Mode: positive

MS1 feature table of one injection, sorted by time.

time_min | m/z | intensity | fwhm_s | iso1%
19.08 | 385.835 | 3.9e1 | 5 | -
19.09 | 185.987 | 3.3e1 | 15 | -
19.09 | 378.836 | 3.0e1 | 4 | -
19.09 | 407.753 | 2.9e1 | 6 | -
19.10 | 493.757 | 3.1e1 | 6 | -
19.11 | 489.747 | 4.1e1 | 6 | -
19.12 | 103.963 | 3.7e1 | 26 | -
19.12 | 488.746 | 3.5e1 | 7 | -
19.13 | 386.839 | 5.2e1 | 18 | -
19.13 | 144.963 | 4.1e1 | 21 | -
19.14 | 126.968 | 3.3e1 | 11 | -
19.15 | 300.862 | 3.4e1 | 6 | -
19.15 | 125.967 | 5.0e1 | 22 | -
19.15 | 298.088 | 3.0e1 | 6 | -
19.16 | 149.935 | 5.5e1 | 13 | -
19.16 | 487.739 | 3.5e1 | 10 | -
19.17 | 385.841 | 5.6e1 | 3 | -
19.17 | 188.979 | 2.9e1 | 7 | -
19.18 | 344.811 | 4.1e1 | 6 | -
19.19 | 117.981 | 4.4e1 | 30 | -
19.20 | 116.954 | 6.3e1 | 37 | -
19.21 | 381.841 | 4.3e1 | 9 | -
19.21 | 377.841 | 3.1e1 | 4 | -
19.22 | 343.816 | 4.7e1 | 8 | -
19.22 | 138.974 | 3.0e1 | 6 | -
19.23 | 159.968 | 4.8e1 | 15 | -
19.24 | 117.960 | 5.3e1 | 35 | -
19.24 | 489.741 | 3.5e1 | 8 | -
19.24 | 188.978 | 3.1e1 | 7 | -
19.25 | 337.817 | 2.9e1 | 9 | -
19.26 | 388.839 | 3.1e1 | 13 | -
19.28 | 183.965 | 3.3e1 | 12 | -
19.28 | 344.816 | 3.3e1 | 7 | -
19.30 | 493.751 | 3.3e1 | 7 | -
19.31 | 384.844 | 5.0e1 | 5 | -
19.31 | 118.949 | 4.2e1 | 5 | -
19.31 | 378.844 | 3.6e1 | 7 | -
19.31 | 338.812 | 2.9e1 | 5 | -
19.31 | 223.065 | 4.4e1 | 18 | -
19.34 | 489.750 | 3.5e1 | 3 | -
19.34 | 188.981 | 3.0e1 | 3 | -
19.36 | 147.950 | 5.8e1 | 4 | -
19.37 | 405.752 | 3.0e1 | 5 | -
19.37 | 139.962 | 4.7e1 | 9 | -
19.37 | 146.958 | 3.2e1 | 7 | -
19.38 | 388.846 | 3.3e1 | 8 | -
19.38 | 100.959 | 3.3e1 | 6 | -
19.39 | 493.744 | 2.9e1 | 5 | -
19.41 | 223.067 | 3.9e1 | 3 | -
19.41 | 177.051 | 3.1e1 | 5 | -
19.42 | 487.730 | 4.1e1 | 5 | -
19.42 | 489.741 | 4.4e1 | 5 | -
19.43 | 342.816 | 4.3e1 | 3 | -
